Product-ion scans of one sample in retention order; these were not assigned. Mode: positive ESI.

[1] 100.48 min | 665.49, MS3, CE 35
495.7859 <0.068>
496.4705 <0.039>
497.2607 <0.024>
552.3117 <0.246>
553.3658 <0.459>
608.4165 <0.184>
609.4606 <1.000>

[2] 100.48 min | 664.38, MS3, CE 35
495.2526 <0.020>
496.3138 <0.073>
551.3354 <0.121>
552.3298 <0.436>
607.6470 <0.221>
608.4663 <1.000>

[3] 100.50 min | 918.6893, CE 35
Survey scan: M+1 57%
461.4537 <0.100>
559.4827 <0.065>
576.6006 <0.057>
577.5696 <0.214>
578.5547 <0.090>
595.2786 <0.137>
622.4739 <0.070>
663.6915 <0.146>
765.7352 <0.062>
803.4078 <0.066>
806.5714 <0.058>
830.6985 <0.059>
832.9124 <0.067>
875.5279 <0.067>
876.9794 <0.075>
901.5913 <0.444>
902.5101 <1.000>
903.4567 <0.330>

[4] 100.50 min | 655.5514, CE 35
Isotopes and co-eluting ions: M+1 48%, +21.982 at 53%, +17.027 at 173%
273.2667 <0.186>
327.2795 <0.190>
370.2333 <0.266>
452.5331 <0.164>
457.7193 <0.153>
482.5184 <0.181>
493.5516 <0.198>
500.6016 <0.171>
522.4796 <0.161>
536.2932 <0.158>
539.7266 <0.161>
551.5007 <0.274>
569.4986 <0.166>
609.6000 <0.202>
632.1480 <0.176>
636.6684 <0.676>
637.6302 <1.000>
638.4666 <0.274>

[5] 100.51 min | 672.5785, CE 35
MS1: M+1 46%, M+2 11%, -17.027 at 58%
273.2088 <0.203>
301.1927 <0.108>
355.3292 <0.331>
383.3564 <0.235>
411.3660 <0.110>
417.3052 <0.415>
445.1299 <0.542>
473.3971 <0.165>
501.5436 <0.125>
515.5289 <0.227>
552.2570 <0.198>
557.4446 <0.633>
566.6257 <0.165>
567.5414 <0.167>
585.6295 <0.470>
655.2074 <0.300>
656.0566 <1.000>
656.7377 <0.120>

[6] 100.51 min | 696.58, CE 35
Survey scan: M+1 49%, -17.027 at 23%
383.3153 <0.050>
397.4625 <0.094>
409.3757 <0.049>
425.3394 <0.028>
451.4653 <0.032>
563.5804 <0.077>
591.5370 <0.153>
608.3737 <0.056>
609.4388 <0.029>
664.3837 <1.000>
665.4272 <0.487>
679.2852 <0.097>

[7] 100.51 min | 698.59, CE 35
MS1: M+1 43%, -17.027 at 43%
369.4540 <0.449>
383.4417 <0.432>
384.3374 <0.292>
397.4150 <0.583>
398.4021 <0.567>
409.3652 <0.352>
425.3925 <0.335>
467.4628 <0.239>
564.4363 <0.360>
565.4371 <0.564>
591.9305 <0.421>
592.5760 <0.964>
593.6092 <0.651>
666.9475 <0.598>
667.6880 <0.300>
679.4639 <0.285>
680.2855 <1.000>
681.2401 <0.735>

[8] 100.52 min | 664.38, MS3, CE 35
551.2763 <0.095>
552.3820 <0.459>
607.5534 <0.152>
608.4943 <1.000>

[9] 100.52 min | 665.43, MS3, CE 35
496.3919 <0.031>
497.3597 <0.041>
551.3951 <0.045>
552.3182 <0.372>
553.3877 <0.472>
607.5859 <0.076>
608.4646 <0.575>
609.4855 <1.000>

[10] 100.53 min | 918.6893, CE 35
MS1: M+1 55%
295.2467 <0.116>
577.2464 <0.423>
578.3395 <0.218>
578.9677 <0.204>
589.4955 <0.161>
596.3635 <0.118>
639.3511 <0.144>
665.0688 <0.293>
667.5448 <0.203>
683.5801 <0.167>
716.5723 <0.203>
733.7361 <0.175>
739.6862 <0.212>
842.8133 <0.261>
877.0526 <0.126>
884.6745 <0.241>
901.5386 <0.496>
902.6997 <1.000>

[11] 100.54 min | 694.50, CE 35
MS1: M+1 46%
607.3302 <0.076>
663.3763 <1.000>

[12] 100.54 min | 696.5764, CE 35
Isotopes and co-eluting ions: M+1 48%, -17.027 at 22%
381.3872 <0.029>
383.2809 <0.060>
397.4537 <0.160>
409.4471 <0.073>
425.3250 <0.046>
451.5076 <0.058>
479.4312 <0.022>
535.5150 <0.031>
563.4737 <0.125>
591.4979 <0.252>
608.5091 <0.074>
609.5000 <0.052>
664.3854 <1.000>
665.4243 <0.815>
678.7543 <0.038>
679.4515 <0.110>

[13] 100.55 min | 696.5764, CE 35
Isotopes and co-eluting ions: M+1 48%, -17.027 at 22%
381.2343 <0.192>
398.3672 <0.581>
409.4470 <0.349>
410.3289 <0.220>
411.2206 <0.301>
425.2603 <0.184>
480.4396 <0.269>
508.4600 <0.239>
563.6183 <0.184>
564.5948 <0.316>
565.4853 <0.398>
577.5496 <0.184>
592.6100 <0.746>
593.5704 <0.610>
667.0793 <0.729>
679.3115 <0.245>
680.3542 <0.728>
681.2682 <1.000>

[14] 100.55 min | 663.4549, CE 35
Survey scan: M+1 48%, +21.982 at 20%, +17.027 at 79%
495.3437 <0.068>
551.3100 <0.453>
607.3394 <1.000>

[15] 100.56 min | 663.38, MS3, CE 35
495.3771 <0.053>
551.3340 <0.487>
607.3522 <1.000>

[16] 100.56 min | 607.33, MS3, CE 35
495.2765 <0.274>
551.2966 <1.000>

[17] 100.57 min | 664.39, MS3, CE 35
496.4396 <0.036>
551.5364 <0.138>
552.4402 <0.493>
607.4736 <0.161>
608.4482 <1.000>

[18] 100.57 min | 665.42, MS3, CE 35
496.1335 <0.026>
552.4294 <0.331>
553.3990 <0.402>
607.0851 <0.027>
608.4781 <0.554>
609.4807 <1.000>

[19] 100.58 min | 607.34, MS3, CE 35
495.3456 <0.281>
551.4197 <1.000>

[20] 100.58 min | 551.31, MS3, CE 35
439.2693 <0.021>
495.3594 <1.000>

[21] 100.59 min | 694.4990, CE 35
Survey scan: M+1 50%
607.4176 <0.062>
663.3723 <1.000>

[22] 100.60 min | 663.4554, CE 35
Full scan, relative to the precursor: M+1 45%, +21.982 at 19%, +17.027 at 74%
495.3276 <0.068>
551.3455 <0.536>
607.4230 <1.000>

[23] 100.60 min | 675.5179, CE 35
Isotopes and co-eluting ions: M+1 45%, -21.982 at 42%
265.2814 <0.025>
293.3048 <0.241>
321.3462 <0.218>
383.3748 <0.024>
419.4382 <0.339>
447.3903 <0.196>
559.5961 <0.100>
587.5541 <1.000>
588.5580 <0.042>
639.1524 <0.023>
657.1972 <0.022>
657.9002 <0.034>

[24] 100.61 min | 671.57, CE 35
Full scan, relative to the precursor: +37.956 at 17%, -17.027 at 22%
355.4366 <0.153>
356.2587 <0.105>
383.3820 <0.208>
384.3649 <0.150>
397.3221 <0.502>
398.4111 <0.350>
411.2297 <0.023>
425.4331 <0.172>
426.3116 <0.142>
465.4879 <0.031>
473.3768 <0.060>
537.5266 <0.128>
538.5942 <0.127>
565.5131 <0.715>
566.5325 <1.000>
652.7360 <0.245>
653.5196 <0.322>
654.3211 <0.228>

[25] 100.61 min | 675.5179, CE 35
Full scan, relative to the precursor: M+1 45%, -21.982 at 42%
267.1677 <0.027>
293.1971 <0.100>
294.3465 <0.034>
321.2779 <0.087>
323.3816 <0.106>
377.4362 <0.044>
383.3325 <0.029>
419.3596 <0.097>
420.4655 <0.127>
421.4580 <0.197>
447.3453 <0.035>
448.3155 <0.064>
449.4740 <0.287>
560.6314 <0.031>
561.6329 <0.129>
587.4634 <0.068>
588.6026 <0.564>
589.5867 <1.000>

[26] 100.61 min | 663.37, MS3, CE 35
495.4194 <0.043>
551.3221 <0.517>
607.3430 <1.000>

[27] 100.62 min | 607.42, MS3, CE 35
495.4648 <0.322>
551.3038 <1.000>

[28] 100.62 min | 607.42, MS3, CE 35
495.2955 <0.295>
551.3057 <1.000>

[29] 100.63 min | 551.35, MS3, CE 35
439.2488 <0.020>
495.3170 <1.000>

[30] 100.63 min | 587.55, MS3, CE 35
233.2289 <0.076>
262.9792 <0.066>
275.4456 <0.111>
282.3484 <0.172>
293.1019 <0.415>
317.4976 <0.104>
321.2709 <1.000>
333.1663 <0.431>
348.1796 <0.082>
360.7887 <0.132>
361.4201 <0.398>
431.6113 <0.185>
495.8553 <0.110>
531.3947 <0.271>
551.4385 <0.099>

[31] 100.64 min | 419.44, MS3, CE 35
263.1286 <0.100>
265.1547 <0.144>
291.2902 <0.290>
293.3580 <0.890>
361.2069 <0.082>
363.5061 <1.000>

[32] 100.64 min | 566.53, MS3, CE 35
165.1005 <0.125>
175.2890 <0.126>
177.1875 <0.106>
183.0192 <0.154>
186.2644 <0.156>
193.1666 <0.225>
235.3339 <0.233>
236.2896 <0.177>
240.0823 <0.198>
245.3548 <1.000>
246.4284 <0.393>
253.1703 <0.956>
254.1533 <0.236>
263.3865 <0.472>
271.3866 <0.209>
281.1981 <0.579>
298.8915 <0.309>
455.9203 <0.117>

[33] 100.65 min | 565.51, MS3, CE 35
179.1846 <0.091>
189.4629 <0.109>
217.0438 <0.131>
235.4138 <0.181>
245.4828 <0.042>
253.2542 <1.000>
263.4441 <0.070>
271.3173 <0.290>
281.0615 <0.169>
299.1837 <0.155>
337.4508 <0.038>
346.8935 <0.075>

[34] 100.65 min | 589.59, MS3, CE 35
179.2893 <0.198>
294.5287 <1.000>
313.0823 <0.733>
323.2568 <0.200>
334.2692 <0.259>
361.6889 <0.821>

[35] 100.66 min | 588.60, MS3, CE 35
293.5784 <0.125>
321.3076 <1.000>
323.2785 <0.107>
334.4148 <0.128>
361.5710 <0.619>
362.3823 <0.404>
533.6169 <0.107>

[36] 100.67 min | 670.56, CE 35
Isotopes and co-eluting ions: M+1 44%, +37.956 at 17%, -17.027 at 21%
355.3865 <0.141>
383.3984 <0.210>
397.3296 <0.504>
425.3775 <0.241>
537.4932 <0.118>
565.5819 <1.000>
651.8651 <0.031>
652.9484 <0.459>

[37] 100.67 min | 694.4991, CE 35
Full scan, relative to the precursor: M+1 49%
607.4713 <0.058>
663.3781 <1.000>

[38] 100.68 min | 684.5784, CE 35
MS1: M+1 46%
355.2432 <0.181>
383.3925 <0.251>
397.3811 <0.471>
411.3747 <0.058>
425.4202 <0.222>
537.5271 <0.046>
565.6074 <1.000>

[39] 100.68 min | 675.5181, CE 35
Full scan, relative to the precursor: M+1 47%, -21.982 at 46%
265.1845 <0.028>
293.3107 <0.264>
321.3017 <0.262>
383.2890 <0.021>
419.4347 <0.413>
446.8231 <0.049>
447.5385 <0.177>
503.5110 <0.031>
559.5363 <0.109>
565.5731 <0.048>
587.5090 <1.000>
615.4162 <0.025>
657.2949 <0.043>
658.0682 <0.024>

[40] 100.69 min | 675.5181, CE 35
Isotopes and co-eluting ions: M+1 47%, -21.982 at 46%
293.2752 <0.118>
321.3352 <0.080>
322.3332 <0.067>
323.3642 <0.205>
377.3808 <0.043>
419.4012 <0.117>
420.4038 <0.122>
421.3951 <0.257>
448.5486 <0.086>
449.5076 <0.410>
477.4708 <0.038>
505.4786 <0.042>
560.5925 <0.061>
561.6374 <0.228>
587.8372 <0.086>
588.7103 <0.815>
589.5815 <1.000>
658.4068 <0.026>

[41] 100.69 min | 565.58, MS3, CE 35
161.0279 <0.033>
164.3759 <0.046>
165.4552 <0.027>
175.2006 <0.052>
178.9460 <0.132>
182.8460 <0.057>
189.1039 <0.062>
195.2677 <0.106>
203.0023 <0.026>
217.2916 <0.113>
235.3724 <0.061>
239.3177 <0.102>
245.1278 <0.268>
253.1979 <1.000>
263.1967 <0.302>
270.9557 <0.170>
280.9847 <0.218>
313.4281 <0.214>

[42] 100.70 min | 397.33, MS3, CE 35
147.2600 <0.058>
161.1444 <0.033>
165.1734 <0.039>
175.2284 <0.022>
178.7917 <0.050>
189.0460 <0.057>
207.0668 <0.094>
217.1736 <0.177>
225.1269 <0.086>
235.1640 <0.071>
253.1725 <1.000>
271.2516 <0.173>

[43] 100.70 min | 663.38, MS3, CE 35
495.3959 <0.068>
551.3859 <0.486>
607.3342 <1.000>

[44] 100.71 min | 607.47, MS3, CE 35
494.7555 <0.023>
495.4252 <0.206>
551.3819 <1.000>

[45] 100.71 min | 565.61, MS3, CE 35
161.1555 <0.130>
163.1833 <0.105>
166.8609 <0.038>
175.1379 <0.186>
193.3089 <0.209>
211.2327 <0.209>
217.1850 <0.297>
221.0384 <0.045>
235.3448 <0.515>
239.3970 <0.038>
245.1331 <0.161>
253.1544 <1.000>
263.1688 <0.660>
281.1961 <0.971>
327.6240 <0.128>
547.1899 <0.086>

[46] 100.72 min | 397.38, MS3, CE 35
131.0756 <0.027>
133.1821 <0.118>
135.1043 <0.037>
136.9220 <0.106>
139.3008 <0.180>
146.9500 <0.104>
161.0792 <0.199>
178.9801 <0.035>
207.2613 <0.020>
217.1928 <0.273>
225.2334 <0.227>
253.2484 <1.000>
266.5664 <0.032>
271.2198 <0.157>

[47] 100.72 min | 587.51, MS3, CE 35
275.3899 <0.042>
293.2574 <0.421>
302.3406 <0.059>
303.4109 <0.144>
321.2698 <0.815>
333.1791 <0.095>
349.3314 <0.031>
361.3049 <1.000>
475.6248 <0.057>
531.4775 <0.546>

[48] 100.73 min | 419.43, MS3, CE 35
196.3558 <0.139>
263.2673 <0.276>
275.2327 <1.000>
292.9663 <0.138>
305.1368 <0.173>
315.5834 <0.178>
333.3478 <0.339>
349.3562 <0.368>

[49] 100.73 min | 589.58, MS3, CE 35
323.4489 <0.365>
333.2420 <0.261>
363.4064 <0.278>
377.0587 <0.123>
513.7415 <0.242>
515.7416 <0.104>
533.6555 <1.000>

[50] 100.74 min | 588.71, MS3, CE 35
293.0983 <0.251>
294.4416 <0.926>
304.0994 <0.110>
322.4220 <0.579>
323.3890 <0.486>
361.3080 <0.123>
362.2979 <0.310>
363.3561 <0.145>
365.5657 <0.158>
489.3494 <0.405>
514.0590 <0.160>
532.2678 <0.561>
533.7946 <1.000>

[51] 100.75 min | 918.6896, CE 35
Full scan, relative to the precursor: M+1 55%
517.7485 <0.186>
576.6373 <0.167>
577.7782 <0.225>
621.2246 <0.367>
667.7762 <1.000>
673.5878 <0.202>
690.4225 <0.152>
718.8476 <0.368>
721.9339 <0.148>
737.7161 <0.286>
802.7476 <0.174>
817.8218 <0.561>
863.9609 <0.192>
872.9818 <0.214>
873.6437 <0.255>
882.1443 <0.445>
899.9957 <0.424>
900.7291 <0.962>

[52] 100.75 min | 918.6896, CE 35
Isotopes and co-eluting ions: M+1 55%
327.7285 <0.027>
558.6336 <0.159>
559.8997 <0.027>
576.1187 <0.112>
577.0190 <0.393>
577.7184 <0.304>
580.7114 <0.153>
581.6472 <0.090>
595.4148 <0.170>
657.4333 <0.087>
729.0972 <0.041>
738.8808 <0.149>
883.2014 <0.074>
900.6356 <1.000>
901.5871 <0.586>

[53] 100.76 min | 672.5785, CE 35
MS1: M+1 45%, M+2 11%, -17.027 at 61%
355.3107 <0.059>
356.3332 <0.221>
357.4409 <0.066>
384.3508 <0.164>
385.4542 <0.057>
397.3160 <0.448>
398.3635 <0.509>
399.3860 <0.117>
426.2075 <0.304>
427.4041 <0.072>
538.4194 <0.194>
565.6996 <0.304>
566.5972 <1.000>
567.5591 <0.537>
584.8532 <0.047>
637.1962 <0.126>
654.1782 <0.892>
655.2310 <0.452>

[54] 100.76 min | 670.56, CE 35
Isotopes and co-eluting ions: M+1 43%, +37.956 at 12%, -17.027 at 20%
355.3807 <0.171>
383.4478 <0.228>
397.3268 <0.641>
411.3889 <0.021>
425.4264 <0.185>
465.4534 <0.021>
537.5433 <0.128>
565.5092 <1.000>
651.7652 <0.033>
653.0115 <0.490>

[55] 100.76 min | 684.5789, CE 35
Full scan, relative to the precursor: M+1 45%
355.3863 <0.164>
383.4303 <0.213>
397.3672 <0.395>
411.3917 <0.040>
425.4485 <0.169>
495.4730 <0.020>
537.5195 <0.105>
565.5005 <1.000>
665.9570 <0.023>

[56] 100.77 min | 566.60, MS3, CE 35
218.1274 <0.134>
235.2279 <0.798>
246.4430 <0.208>
278.5712 <0.222>
280.8952 <0.149>
462.8199 <1.000>

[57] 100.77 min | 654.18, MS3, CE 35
332.4361 <0.266>
401.3773 <1.000>
450.6422 <0.373>
590.8627 <0.382>

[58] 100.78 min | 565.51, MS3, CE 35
165.0350 <0.055>
174.9256 <0.037>
179.2621 <0.023>
188.7447 <0.035>
207.1965 <0.071>
211.1115 <0.143>
217.3140 <0.445>
221.2097 <0.044>
235.3683 <0.170>
239.2662 <0.103>
245.2747 <0.445>
253.1482 <1.000>
257.3278 <0.043>
263.2425 <0.404>
271.1214 <0.123>
281.2380 <0.527>
298.9721 <0.038>

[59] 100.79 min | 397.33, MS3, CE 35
100.4961 <0.038>
121.0814 <0.040>
132.9439 <0.037>
139.0894 <0.075>
161.1657 <0.099>
175.0634 <0.076>
179.1270 <0.057>
189.1483 <0.163>
197.0876 <0.053>
207.1187 <0.055>
217.1639 <0.291>
224.9316 <0.173>
235.2930 <0.194>
243.0967 <0.036>
253.1989 <1.000>
271.2260 <0.269>
291.4243 <0.039>
323.0506 <0.043>

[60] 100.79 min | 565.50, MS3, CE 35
175.2588 <0.180>
177.0800 <0.128>
179.3574 <0.056>
207.1372 <0.119>
211.0103 <0.258>
217.1471 <0.105>
220.9466 <0.153>
225.4590 <0.083>
235.6074 <0.040>
238.9162 <0.113>
245.4450 <0.487>
253.1130 <1.000>
263.3995 <0.382>
271.1987 <0.172>
281.2088 <0.576>
430.8770 <0.133>

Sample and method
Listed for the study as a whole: food metagenome, blank sample
Acquired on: LTQ-FT (Thermo Fisher Scientific)
This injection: food: Cheese (Parmesan); organism: food metagenome
Title: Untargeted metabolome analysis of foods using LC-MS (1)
